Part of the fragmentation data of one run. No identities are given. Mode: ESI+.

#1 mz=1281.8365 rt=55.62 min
1) 1264.186	72%
2) 1250.241	43%
3) 1120.230	21%
4) 990.932	30%
5) 969.123	23%
6) 938.020	47%
7) 920.701	23%
8) 817.732	33%
9) 772.960	53%
10) 744.846	79%
11) 742.839	100%
12) 695.628	21%
13) 655.880	29%
14) 645.759	32%

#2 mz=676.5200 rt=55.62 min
1) 485.357	5%
2) 435.655	7%
3) 366.266	7%
4) 365.264	11%
5) 364.257	6%
6) 340.297	6%
7) 313.265	53%
8) 312.261	100%
9) 311.257	66%
10) 286.248	7%
11) 267.287	8%
12) 266.283	7%
13) 184.073	19%
14) 135.118	5%

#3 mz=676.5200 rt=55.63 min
1) 658.743	43%
2) 657.762	11%
3) 620.580	5%
4) 619.479	3%
5) 535.794	3%
6) 391.415	7%
7) 390.432	4%
8) 367.177	2%
9) 366.395	59%
10) 365.404	100%
11) 364.403	68%
12) 338.340	2%
13) 337.374	4%
14) 336.317	3%

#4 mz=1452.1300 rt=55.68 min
1) 1393.503	5%
2) 917.888	9%
3) 901.942	4%
4) 749.952	1%
5) 748.928	13%
6) 736.897	3%
7) 735.789	11%
8) 734.795	71%
9) 732.822	12%
10) 730.811	1%
11) 719.784	5%
12) 718.808	100%
13) 717.836	10%
14) 716.825	8%

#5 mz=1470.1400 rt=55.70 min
1) 1411.512	3%
2) 1410.437	5%
3) 919.888	2%
4) 918.915	7%
5) 917.889	5%
6) 820.971	1%
7) 750.814	3%
8) 749.804	16%
9) 748.779	13%
10) 737.525	1%
11) 736.746	21%
12) 735.778	100%
13) 734.816	98%

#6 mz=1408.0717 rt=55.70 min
1) 1295.609	6%
2) 1241.879	8%
3) 1189.871	8%
4) 1175.366	7%
5) 1099.393	7%
6) 942.973	8%
7) 811.094	18%
8) 744.829	8%
9) 735.732	35%
10) 734.725	100%
11) 733.016	8%
12) 718.812	6%
13) 692.880	8%
14) 617.106	8%

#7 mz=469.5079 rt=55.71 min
1) 452.659	100%
2) 450.788	18%
3) 441.664	7%
4) 437.694	7%
5) 434.673	7%
6) 427.889	5%
7) 423.858	7%
8) 421.666	10%
9) 413.309	26%
10) 411.749	7%
11) 371.435	5%
12) 357.324	5%
13) 339.363	5%
14) 297.364	9%

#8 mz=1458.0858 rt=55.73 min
1) 784.903	34%
2) 751.045	16%
3) 742.821	68%
4) 739.768	16%
5) 737.939	39%
6) 736.874	19%
7) 735.736	21%
8) 734.888	100%
9) 722.826	18%
10) 721.895	32%
11) 721.061	18%
12) 716.792	32%
13) 601.792	38%
14) 575.649	18%

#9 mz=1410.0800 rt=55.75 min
1) 1362.172	19%
2) 1351.331	19%
3) 859.829	85%
4) 858.858	25%
5) 855.147	25%
6) 785.005	48%
7) 736.829	100%
8) 735.871	70%
9) 734.948	67%
10) 733.065	19%
11) 719.843	17%
12) 719.018	47%
13) 706.648	18%
14) 692.899	45%

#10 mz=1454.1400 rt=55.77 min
1) 1394.567	8%
2) 918.902	10%
3) 917.901	8%
4) 902.886	5%
5) 749.811	15%
6) 748.825	12%
7) 736.761	17%
8) 735.803	61%
9) 734.815	58%
10) 733.911	12%
11) 732.803	10%
12) 720.813	20%
13) 719.821	100%
14) 718.804	91%

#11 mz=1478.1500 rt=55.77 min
1) 1419.482	7%
2) 917.881	11%
3) 760.808	15%
4) 758.798	12%
5) 757.859	5%
6) 748.816	14%
7) 744.825	100%
8) 743.849	35%
9) 742.835	26%
10) 736.799	7%
11) 735.801	32%
12) 734.769	84%
13) 719.811	5%
14) 718.804	23%

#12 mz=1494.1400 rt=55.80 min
1) 1435.567	6%
2) 943.923	5%
3) 917.925	6%
4) 846.014	1%
5) 774.870	13%
6) 773.901	2%
7) 761.884	3%
8) 760.859	100%
9) 759.899	8%
10) 758.898	5%
11) 748.826	13%
12) 736.976	1%
13) 735.847	8%
14) 734.803	97%

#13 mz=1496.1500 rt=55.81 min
1) 1436.396	9%
2) 944.979	6%
3) 943.899	4%
4) 918.855	6%
5) 775.808	14%
6) 774.805	12%
7) 762.756	21%
8) 761.788	100%
9) 760.827	84%
10) 749.817	14%
11) 748.820	12%
12) 736.778	16%
13) 735.790	87%
14) 734.812	77%

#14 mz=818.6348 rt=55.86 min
1) 800.918	6%
2) 760.936	24%
3) 759.979	2%
4) 758.848	1%
5) 720.808	2%
6) 677.835	2%
7) 634.673	1%
8) 633.804	100%
9) 632.843	21%
10) 631.870	15%
11) 184.199	3%

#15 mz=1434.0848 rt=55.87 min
1) 1360.684	7%
2) 1332.211	6%
3) 1200.243	14%
4) 902.174	7%
5) 900.094	6%
6) 801.933	6%
7) 762.833	8%
8) 761.947	22%
9) 760.868	100%
10) 760.264	8%
11) 758.849	6%
12) 735.004	13%
13) 718.958	36%
14) 716.836	35%

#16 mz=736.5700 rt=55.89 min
1) 186.077	10%
2) 185.077	24%
3) 184.073	100%
4) 125.000	2%

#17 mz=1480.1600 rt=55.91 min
1) 1420.560	10%
2) 944.966	12%
3) 775.875	15%
4) 774.949	10%
5) 762.845	17%
6) 761.865	75%
7) 760.904	63%
8) 745.922	12%
9) 744.882	10%
10) 734.888	13%
11) 733.851	13%
12) 720.814	19%
13) 719.832	100%
14) 718.836	96%

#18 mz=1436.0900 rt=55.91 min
1) 1377.458	4%
2) 1212.708	2%
3) 901.867	15%
4) 885.884	10%
5) 884.892	9%
6) 858.908	9%
7) 804.006	2%
8) 762.945	8%
9) 761.853	6%
10) 760.829	5%
11) 732.916	25%
12) 719.840	3%
13) 718.777	100%
14) 308.071	3%

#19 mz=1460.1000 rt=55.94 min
1) 1409.339	3%
2) 940.660	3%
3) 925.954	7%
4) 902.132	7%
5) 895.372	3%
6) 784.782	4%
7) 760.896	100%
8) 759.917	10%
9) 757.088	5%
10) 744.925	10%
11) 742.951	11%
12) 734.861	3%
13) 718.705	13%
14) 716.827	6%

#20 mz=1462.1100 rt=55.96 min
1) 1402.471	3%
2) 1309.417	4%
3) 1298.440	5%
4) 1262.445	5%
5) 866.361	3%
6) 613.107	3%
7) 534.591	3%
8) 379.411	3%
9) 326.341	3%
10) 309.069	3%
11) 308.065	34%
12) 184.073	100%
13) 105.985	3%
14) 104.107	11%

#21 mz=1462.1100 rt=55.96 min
1) 885.953	60%
2) 884.830	100%
3) 762.926	12%
4) 761.911	25%
5) 760.735	15%
6) 758.905	5%
7) 745.818	4%
8) 744.802	34%
9) 743.948	8%
10) 742.959	4%
11) 732.702	6%
12) 719.798	8%
13) 718.939	28%
14) 308.181	5%

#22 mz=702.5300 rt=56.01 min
1) 684.515	3%
2) 608.444	2%
3) 534.584	2%
4) 392.284	12%
5) 391.280	18%
6) 390.276	11%
7) 340.296	3%
8) 339.290	3%
9) 338.016	2%
10) 313.264	59%
11) 312.261	100%
12) 311.258	72%
13) 294.304	3%
14) 249.312	3%

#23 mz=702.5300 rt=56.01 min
1) 685.873	4%
2) 684.786	51%
3) 683.832	12%
4) 683.077	3%
5) 561.644	2%
6) 393.192	7%
7) 392.445	100%
8) 364.435	6%
9) 314.119	3%
10) 313.381	20%

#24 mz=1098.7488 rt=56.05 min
1) 1081.029	5%
2) 936.877	33%
3) 774.902	13%
4) 774.030	2%
5) 615.537	1%
6) 613.971	2%
7) 612.813	100%
8) 594.797	9%
9) 576.798	3%

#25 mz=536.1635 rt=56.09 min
1) 415.036	34%
2) 359.028	16%
3) 344.976	28%
4) 341.018	6%
5) 340.321	14%
6) 326.965	4%
7) 299.062	100%
8) 281.051	55%
9) 239.095	6%
10) 225.043	5%
11) 223.063	10%
12) 221.084	11%
13) 167.055	20%
14) 149.045	52%

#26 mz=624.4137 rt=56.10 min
1) 607.570	53%
2) 606.779	100%
3) 605.678	16%
4) 592.831	15%
5) 580.802	16%
6) 568.653	60%
7) 567.588	11%
8) 566.949	11%
9) 563.828	19%
10) 554.242	13%
11) 369.210	9%
12) 295.284	17%
13) 184.185	9%
14) 142.170	9%

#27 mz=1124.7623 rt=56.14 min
1) 1107.901	43%
2) 1105.254	13%
3) 1080.934	25%
4) 1052.211	13%
5) 1049.629	24%
6) 1001.309	15%
7) 972.025	13%
8) 963.050	34%
9) 800.636	100%
10) 673.665	15%
11) 643.671	13%
12) 638.758	74%
13) 540.435	33%
14) 433.756	12%

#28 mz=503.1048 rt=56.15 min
1) 415.036	21%
2) 399.004	2%
3) 359.028	21%
4) 344.976	51%
5) 341.017	8%
6) 326.965	6%
7) 299.062	81%
8) 281.051	45%
9) 264.269	6%
10) 239.095	9%
11) 225.044	2%
12) 221.084	16%
13) 167.055	41%
14) 149.045	100%

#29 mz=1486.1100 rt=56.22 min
1) 1451.427	21%
2) 1432.236	50%
3) 1414.338	38%
4) 1153.761	31%
5) 1148.508	27%
6) 786.992	100%
7) 783.852	28%
8) 768.889	30%
9) 762.982	40%
10) 761.923	55%
11) 760.868	86%
12) 744.972	30%
13) 718.844	22%
14) 577.601	20%

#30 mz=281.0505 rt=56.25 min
1) 281.051	100%
2) 266.999	12%
3) 265.019	25%
4) 254.962	1%
5) 251.003	1%
6) 248.986	1%
7) 229.001	1%
8) 225.042	1%
9) 140.143	1%
10) 100.112	1%

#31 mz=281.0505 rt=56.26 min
1) 264.275	26%
2) 263.229	100%
3) 207.189	22%
4) 204.193	1%
5) 191.109	6%
6) 182.195	18%
7) 156.808	2%
8) 151.115	3%
9) 137.174	4%
10) 135.181	8%
11) 98.046	2%
12) 97.136	2%
13) 69.004	5%

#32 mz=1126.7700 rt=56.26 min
1) 1109.330	63%
2) 1099.211	29%
3) 1068.387	35%
4) 1067.556	40%
5) 965.050	56%
6) 785.876	74%
7) 705.126	30%
8) 622.841	23%
9) 524.539	21%
10) 512.431	32%
11) 429.479	21%
12) 359.069	26%
13) 299.044	100%
14) 298.348	29%

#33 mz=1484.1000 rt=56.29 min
1) 1423.751	9%
2) 1353.164	8%
3) 947.325	12%
4) 918.662	12%
5) 810.985	10%
6) 787.120	9%
7) 785.032	14%
8) 783.932	9%
9) 768.487	23%
10) 763.832	10%
11) 760.958	100%
12) 735.828	11%
13) 721.934	14%
14) 721.054	9%

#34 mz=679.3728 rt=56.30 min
1) 663.085	2%
2) 662.352	100%
3) 660.847	8%
4) 623.642	9%
5) 622.652	4%
6) 581.798	2%
7) 538.779	2%
8) 537.716	5%
9) 367.398	1%
10) 323.403	83%
11) 322.116	37%
12) 184.226	2%

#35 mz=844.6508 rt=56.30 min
1) 826.933	16%
2) 786.938	14%
3) 786.070	2%
4) 784.941	3%
5) 723.808	1%
6) 660.880	2%
7) 659.812	100%
8) 658.817	14%
9) 657.829	9%
10) 603.754	1%
11) 599.678	1%
12) 562.483	1%
13) 185.001	1%
14) 184.124	8%

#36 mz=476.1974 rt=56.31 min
1) 369.122	35%
2) 355.071	9%
3) 313.113	9%
4) 299.062	73%
5) 295.103	62%
6) 285.008	8%
7) 281.051	41%
8) 239.095	63%
9) 225.043	100%
10) 221.084	98%
11) 209.012	5%
12) 167.055	35%
13) 149.045	96%
14) 123.117	5%

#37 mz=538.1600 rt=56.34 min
1) 417.034	77%
2) 415.036	14%
3) 361.025	21%
4) 346.974	26%
5) 344.975	14%
6) 301.058	100%
7) 300.062	43%
8) 299.061	87%
9) 283.048	52%
10) 282.051	23%
11) 281.051	48%
12) 167.055	29%
13) 151.041	18%
14) 149.045	74%

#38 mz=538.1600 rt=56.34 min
1) 522.137	1%
2) 521.295	100%
3) 520.414	7%
4) 505.255	35%
5) 504.370	2%
6) 283.146	9%
7) 282.241	4%
8) 281.154	9%

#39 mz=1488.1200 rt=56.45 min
1) 1454.900	23%
2) 1410.745	6%
3) 1222.418	8%
4) 912.936	6%
5) 911.872	48%
6) 910.903	100%
7) 885.888	49%
8) 884.934	68%
9) 788.945	28%
10) 787.927	37%
11) 786.954	20%
12) 718.850	11%
13) 603.693	6%
14) 308.234	11%

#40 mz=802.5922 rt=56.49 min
1) 785.742	4%
2) 784.861	75%
3) 744.874	5%
4) 743.824	56%
5) 742.831	15%
6) 661.835	19%
7) 619.873	18%
8) 617.809	3%
9) 602.916	3%
10) 577.757	7%
11) 522.638	3%
12) 520.739	4%
13) 504.558	3%
14) 184.206	100%

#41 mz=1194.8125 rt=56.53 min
1) 953.608	15%
2) 899.859	16%
3) 897.526	86%
4) 843.743	14%
5) 841.671	92%
6) 841.035	40%
7) 787.761	13%
8) 785.518	100%
9) 784.599	26%
10) 731.655	71%
11) 729.486	80%
12) 675.573	39%
13) 619.567	24%
14) 563.431	19%

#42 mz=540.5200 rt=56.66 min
1) 523.484	15%
2) 522.678	100%
3) 521.835	11%
4) 520.845	2%
5) 507.208	2%
6) 504.737	3%

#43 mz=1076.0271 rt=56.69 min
1) 1058.121	70%
2) 1057.080	35%
3) 1044.133	100%
4) 997.493	58%
5) 950.077	55%
6) 787.985	26%
7) 762.871	45%
8) 761.596	56%
9) 734.772	37%
10) 682.013	31%
11) 539.021	47%
12) 537.755	26%
13) 515.360	30%
14) 473.412	25%

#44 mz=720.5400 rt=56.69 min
1) 579.524	27%
2) 578.519	3%
3) 577.517	3%
4) 387.795	1%
5) 266.253	1%
6) 265.250	2%
7) 186.077	6%
8) 185.076	17%
9) 184.073	100%
10) 124.999	2%
11) 109.101	1%
12) 104.106	1%
13) 97.101	1%
14) 95.086	3%

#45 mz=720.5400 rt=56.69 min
1) 702.857	2%
2) 580.682	4%
3) 579.769	100%
4) 578.800	51%
5) 577.783	14%
6) 185.180	6%
7) 184.149	16%

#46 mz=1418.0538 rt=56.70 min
1) 1308.309	1%
2) 966.961	2%
3) 941.081	11%
4) 761.810	1%
5) 760.807	1%
6) 718.732	65%
7) 717.482	3%
8) 700.780	47%
9) 682.768	3%
10) 578.807	4%
11) 577.722	100%
12) 559.825	2%
13) 364.398	10%

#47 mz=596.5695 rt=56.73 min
1) 579.805	41%
2) 578.818	100%
3) 577.799	9%
4) 561.883	18%
5) 560.356	6%
6) 540.539	33%
7) 538.657	50%
8) 536.757	8%
9) 524.700	6%
10) 520.777	7%
11) 468.791	8%
12) 426.772	9%
13) 272.301	38%
14) 184.199	6%

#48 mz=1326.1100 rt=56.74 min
1) 1308.459	1%
2) 905.952	1%
3) 788.894	29%
4) 787.850	33%
5) 786.812	100%
6) 761.805	2%
7) 760.809	4%
8) 540.808	5%

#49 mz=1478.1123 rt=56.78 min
1) 1465.599	31%
2) 1415.811	10%
3) 1401.747	10%
4) 1264.078	10%
5) 786.880	37%
6) 776.043	10%
7) 761.993	100%
8) 760.931	100%
9) 751.873	13%
10) 745.968	24%
11) 734.881	20%
12) 719.928	33%
13) 718.915	65%
14) 692.903	31%

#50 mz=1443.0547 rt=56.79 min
1) 967.054	16%
2) 787.831	13%
3) 786.895	9%
4) 726.735	68%
5) 725.774	10%
6) 724.782	5%
7) 719.784	4%
8) 718.688	61%
9) 585.777	6%
10) 579.741	4%
11) 578.709	15%
12) 577.722	100%
13) 390.373	16%
14) 337.359	6%

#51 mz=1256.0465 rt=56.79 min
1) 1220.465	31%
2) 1202.072	62%
3) 1197.242	37%
4) 1196.324	36%
5) 1182.379	24%
6) 1142.273	27%
7) 1109.183	31%
8) 915.216	28%
9) 788.971	56%
10) 787.866	43%
11) 787.016	100%
12) 719.027	34%
13) 661.768	34%
14) 388.454	23%

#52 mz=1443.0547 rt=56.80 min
1) 942.117	26%
2) 940.920	9%
3) 787.909	48%
4) 786.853	100%
5) 743.877	9%
6) 743.006	10%
7) 725.791	62%
8) 724.735	70%
9) 719.830	43%
10) 718.771	52%
11) 602.781	13%
12) 578.769	62%
13) 577.758	89%
14) 364.375	22%

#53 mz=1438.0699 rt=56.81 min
1) 786.869	2%
2) 720.777	34%
3) 719.800	51%
4) 718.830	36%
5) 718.090	4%
6) 579.738	42%
7) 578.753	100%
8) 577.736	64%

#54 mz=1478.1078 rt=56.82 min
1) 1406.204	6%
2) 1405.803	9%
3) 1297.406	15%
4) 1268.713	11%
5) 1157.465	7%
6) 1080.679	5%
7) 947.552	6%
8) 773.533	6%
9) 679.400	7%
10) 656.667	6%
11) 461.476	5%
12) 414.270	6%
13) 374.977	5%
14) 184.073	100%

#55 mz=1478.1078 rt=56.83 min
1) 1454.479	6%
2) 1452.247	6%
3) 1040.693	5%
4) 891.294	5%
5) 786.914	23%
6) 761.855	5%
7) 760.953	100%
8) 752.836	9%
9) 745.852	7%
10) 744.911	5%
11) 732.913	6%
12) 719.027	44%
13) 692.874	18%
14) 691.029	5%

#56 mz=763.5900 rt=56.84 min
1) 187.080	2%
2) 186.184	19%
3) 185.206	38%
4) 184.188	100%

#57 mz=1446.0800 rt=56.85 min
1) 1180.078	3%
2) 969.193	22%
3) 968.216	17%
4) 728.839	32%
5) 727.818	62%
6) 726.778	40%
7) 720.863	30%
8) 719.827	56%
9) 718.711	30%
10) 604.841	5%
11) 579.721	34%
12) 578.748	100%
13) 577.749	65%
14) 390.445	18%

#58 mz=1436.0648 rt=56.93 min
1) 1309.268	6%
2) 1297.752	10%
3) 1263.086	10%
4) 1262.287	10%
5) 841.576	8%
6) 696.932	6%
7) 577.518	100%
8) 557.508	6%
9) 454.391	6%
10) 379.219	6%
11) 377.039	6%
12) 314.386	7%
13) 284.250	7%
14) 241.967	8%

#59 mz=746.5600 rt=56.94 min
1) 728.897	2%
2) 703.794	4%
3) 606.825	1%
4) 605.760	100%
5) 604.778	12%
6) 603.791	7%
7) 577.739	2%
8) 185.153	2%
9) 184.148	15%

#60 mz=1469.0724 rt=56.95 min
1) 993.066	15%
2) 752.814	6%
3) 751.829	13%
4) 750.828	5%
5) 744.700	66%
6) 726.778	48%
7) 725.762	6%
8) 719.965	9%
9) 718.791	5%
10) 603.769	100%
11) 603.026	5%
12) 578.843	11%
13) 577.784	6%
14) 390.395	17%

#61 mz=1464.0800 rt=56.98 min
1) 746.848	32%
2) 745.843	62%
3) 744.854	37%
4) 744.208	6%
5) 720.812	21%
6) 719.846	40%
7) 718.842	29%
8) 718.069	4%
9) 605.784	43%
10) 604.790	100%
11) 603.747	60%
12) 579.767	31%
13) 578.741	60%
14) 577.729	48%

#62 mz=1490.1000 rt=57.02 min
1) 1349.523	1%
2) 786.877	2%
3) 773.002	1%
4) 746.772	36%
5) 745.756	62%
6) 744.698	47%
7) 700.703	1%
8) 606.401	1%
9) 605.716	40%
10) 604.738	100%
11) 603.737	65%

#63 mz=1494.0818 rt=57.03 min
1) 993.125	14%
2) 787.000	10%
3) 768.827	41%
4) 767.948	12%
5) 761.956	12%
6) 760.867	45%
7) 750.819	79%
8) 744.785	71%
9) 734.939	42%
10) 733.894	17%
11) 732.886	11%
12) 726.721	30%
13) 627.832	46%
14) 603.806	100%

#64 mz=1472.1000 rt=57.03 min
1) 995.294	10%
2) 994.227	13%
3) 992.969	3%
4) 786.950	5%
5) 746.841	39%
6) 745.809	67%
7) 744.790	44%
8) 728.834	26%
9) 727.853	42%
10) 726.805	27%
11) 605.749	46%
12) 604.750	100%
13) 603.767	54%
14) 337.390	7%

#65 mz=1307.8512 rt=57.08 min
1) 1290.216	77%
2) 1218.439	31%
3) 1132.061	22%
4) 1028.630	15%
5) 1017.027	100%
6) 1016.049	22%
7) 1006.478	15%
8) 995.976	18%
9) 854.885	23%
10) 806.976	14%
11) 800.925	20%
12) 797.173	21%
13) 786.930	48%
14) 648.731	15%

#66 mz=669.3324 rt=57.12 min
1) 653.285	1%
2) 652.372	100%
3) 650.695	6%
4) 340.153	19%

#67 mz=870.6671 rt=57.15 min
1) 853.812	9%
2) 852.791	65%
3) 839.036	13%
4) 812.829	100%
5) 811.891	31%
6) 758.882	25%
7) 749.740	17%
8) 685.895	78%
9) 684.900	9%
10) 603.728	13%
11) 577.899	9%
12) 294.300	11%
13) 224.253	16%
14) 184.174	22%

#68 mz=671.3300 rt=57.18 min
1) 654.580	100%
2) 653.929	48%
3) 653.040	10%
4) 651.398	2%
5) 636.914	2%
6) 614.666	5%
7) 554.827	2%
8) 540.935	3%
9) 354.411	2%
10) 342.075	10%
11) 341.269	6%
12) 340.205	9%
13) 313.301	2%
14) 276.769	1%

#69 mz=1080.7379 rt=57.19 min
1) 1063.939	3%
2) 1063.153	100%
3) 1062.546	12%
4) 1049.208	2%
5) 918.982	15%
6) 901.044	15%
7) 756.855	3%
8) 738.902	5%
9) 594.782	8%
10) 577.661	2%
11) 576.813	38%
12) 558.751	2%
13) 494.430	2%
14) 297.312	6%

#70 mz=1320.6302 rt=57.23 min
1) 1302.465	18%
2) 1262.168	42%
3) 1117.972	28%
4) 1069.011	23%
5) 1030.130	49%
6) 1029.068	31%
7) 958.214	46%
8) 900.791	34%
9) 786.866	100%
10) 735.807	58%
11) 729.933	27%
12) 670.775	27%
13) 490.774	15%
14) 441.033	15%

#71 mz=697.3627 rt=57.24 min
1) 680.720	30%
2) 679.842	100%
3) 678.888	74%
4) 664.599	13%
5) 653.768	12%
6) 641.729	30%
7) 640.695	29%
8) 639.862	11%
9) 623.811	12%
10) 599.776	38%
11) 580.835	29%
12) 573.735	11%
13) 566.856	16%
14) 525.711	11%

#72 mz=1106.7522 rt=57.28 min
1) 1099.140	54%
2) 1089.099	76%
3) 1075.347	48%
4) 1048.069	85%
5) 1021.114	88%
6) 952.968	61%
7) 781.282	55%
8) 661.031	74%
9) 578.041	100%
10) 522.505	50%
11) 503.484	70%
12) 474.319	48%
13) 467.455	66%
14) 373.461	46%

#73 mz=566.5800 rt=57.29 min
1) 549.750	100%
2) 548.810	66%
3) 547.955	7%
4) 531.752	6%
5) 510.509	10%

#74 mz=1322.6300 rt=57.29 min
1) 1305.245	55%
2) 1225.599	49%
3) 1064.633	48%
4) 1030.965	73%
5) 1013.743	57%
6) 812.959	100%
7) 787.010	30%
8) 770.958	72%
9) 761.971	31%
10) 760.780	37%
11) 745.777	36%
12) 736.803	37%
13) 732.709	34%
14) 622.032	29%

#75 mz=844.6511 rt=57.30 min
1) 844.643	4%
2) 659.594	17%
3) 604.510	7%
4) 550.613	4%
5) 236.033	4%
6) 228.266	4%
7) 203.176	4%
8) 184.073	100%
9) 151.180	4%
10) 149.828	4%
11) 124.007	3%
12) 104.107	10%

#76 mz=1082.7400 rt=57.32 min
1) 1065.840	9%
2) 1064.990	100%
3) 1051.124	9%
4) 1023.474	4%
5) 970.224	7%
6) 921.060	11%
7) 920.116	5%
8) 903.090	12%
9) 642.602	6%
10) 595.778	4%
11) 578.790	19%
12) 577.807	11%
13) 576.783	14%
14) 497.380	3%

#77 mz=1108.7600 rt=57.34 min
1) 1091.272	100%
2) 1077.046	33%
3) 1023.389	25%
4) 1019.254	29%
5) 995.966	34%
6) 993.882	28%
7) 906.227	29%
8) 896.065	31%
9) 769.867	35%
10) 730.018	33%
11) 659.490	43%
12) 506.796	46%
13) 455.262	27%
14) 311.370	46%

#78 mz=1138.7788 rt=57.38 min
1) 1121.073	100%
2) 1080.058	18%
3) 976.971	35%
4) 778.556	24%
5) 774.547	18%
6) 742.837	22%
7) 652.848	87%
8) 634.849	26%
9) 606.667	85%
10) 538.626	32%
11) 536.548	72%
12) 530.530	18%
13) 482.503	43%
14) 309.249	18%

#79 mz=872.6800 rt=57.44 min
1) 855.915	18%
2) 854.959	79%
3) 841.048	11%
4) 814.983	67%
5) 814.283	16%
6) 787.969	40%
7) 786.807	18%
8) 687.897	100%
9) 625.781	11%
10) 617.871	40%
11) 606.736	10%
12) 561.874	15%
13) 246.218	69%
14) 184.213	12%

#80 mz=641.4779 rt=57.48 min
1) 624.565	9%
2) 623.764	72%
3) 622.874	49%
4) 604.894	3%
5) 586.296	4%
6) 585.582	100%
7) 583.768	4%
8) 580.832	2%
9) 567.726	14%
10) 543.773	2%
11) 529.668	7%
12) 524.838	3%
13) 510.774	2%
14) 340.066	4%

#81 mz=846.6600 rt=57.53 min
1) 829.872	2%
2) 828.914	30%
3) 828.026	3%
4) 788.969	4%
5) 787.727	5%
6) 786.802	5%
7) 749.036	2%
8) 662.435	6%
9) 661.806	100%
10) 660.971	19%
11) 659.785	10%
12) 591.848	3%
13) 184.851	4%
14) 184.122	75%

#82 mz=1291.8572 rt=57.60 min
1) 1249.594	61%
2) 1139.448	67%
3) 1089.177	84%
4) 1020.229	56%
5) 1001.068	100%
6) 1000.194	79%
7) 990.165	45%
8) 951.956	56%
9) 735.640	49%
10) 707.826	90%
11) 705.565	49%
12) 679.482	50%
13) 676.921	46%
14) 440.744	49%

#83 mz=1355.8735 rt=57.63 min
1) 1324.606	2%
2) 1153.225	3%
3) 1032.321	4%
4) 828.978	2%
5) 788.963	10%
6) 787.832	100%
7) 786.850	60%
8) 772.945	5%
9) 772.053	3%
10) 770.948	15%
11) 666.994	8%
12) 569.966	6%
13) 550.788	2%
14) 490.439	3%

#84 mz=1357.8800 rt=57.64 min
1) 1156.160	6%
2) 1155.414	8%
3) 1066.883	7%
4) 993.001	9%
5) 789.983	14%
6) 788.926	18%
7) 787.997	26%
8) 786.820	6%
9) 774.864	100%
10) 772.977	7%
11) 761.028	9%
12) 718.972	6%
13) 649.806	6%
14) 584.910	5%

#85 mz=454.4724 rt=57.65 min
1) 436.450	39%
2) 424.451	100%
3) 406.440	17%
4) 356.389	29%
5) 342.372	6%
6) 328.357	7%
7) 324.363	8%
8) 300.325	48%
9) 300.289	18%
10) 296.331	39%
11) 285.296	8%
12) 282.314	8%
13) 198.185	30%
14) 97.101	10%

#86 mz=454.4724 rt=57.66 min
1) 438.454	30%
2) 437.502	99%
3) 435.885	100%
4) 420.691	45%
5) 411.312	17%
6) 408.700	48%
7) 407.702	20%
8) 399.423	62%
9) 352.654	38%
10) 338.700	37%

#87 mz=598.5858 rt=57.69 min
1) 581.725	13%
2) 580.771	100%
3) 562.836	5%
4) 553.762	8%
5) 542.689	70%
6) 541.732	9%
7) 540.813	17%
8) 514.814	3%
9) 482.848	5%
10) 468.747	3%
11) 467.720	5%
12) 454.687	3%
13) 380.701	3%
14) 356.690	5%

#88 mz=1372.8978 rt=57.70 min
1) 1355.256	5%
2) 1270.176	5%
3) 1260.268	9%
4) 1195.179	6%
5) 813.916	4%
6) 807.084	6%
7) 789.865	29%
8) 788.885	100%
9) 787.929	74%
10) 786.913	47%
11) 760.871	7%
12) 758.906	4%
13) 586.216	6%
14) 416.452	6%

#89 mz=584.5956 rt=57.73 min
1) 567.769	4%
2) 566.773	100%
3) 548.766	4%
4) 538.731	15%
5) 528.597	6%
6) 524.727	13%
7) 522.744	5%
8) 510.696	15%
9) 496.702	12%
10) 482.685	11%
11) 478.732	4%
12) 464.788	6%
13) 450.689	4%
14) 422.695	4%

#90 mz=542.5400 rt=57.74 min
1) 527.711	4%
2) 526.205	1%
3) 525.591	3%
4) 524.758	100%
5) 523.783	83%
6) 522.784	3%

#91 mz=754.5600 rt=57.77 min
1) 736.834	41%
2) 735.924	5%
3) 711.685	2%
4) 695.772	2%
5) 613.774	2%
6) 586.733	1%
7) 392.453	60%
8) 391.448	100%
9) 390.461	63%
10) 389.477	3%

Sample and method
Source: Homo sapiens
Mass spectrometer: LTQ Orbitrap Velos
Preparation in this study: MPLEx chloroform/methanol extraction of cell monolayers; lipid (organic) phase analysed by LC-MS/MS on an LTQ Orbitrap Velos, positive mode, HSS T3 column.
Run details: method: lipidomics LC-MS/MS positive mode, HSS T3 column, LTQ Orbitrap Velos; treatment: mock infection; time: 36 h; material: primary human airway epithelial cells
Title: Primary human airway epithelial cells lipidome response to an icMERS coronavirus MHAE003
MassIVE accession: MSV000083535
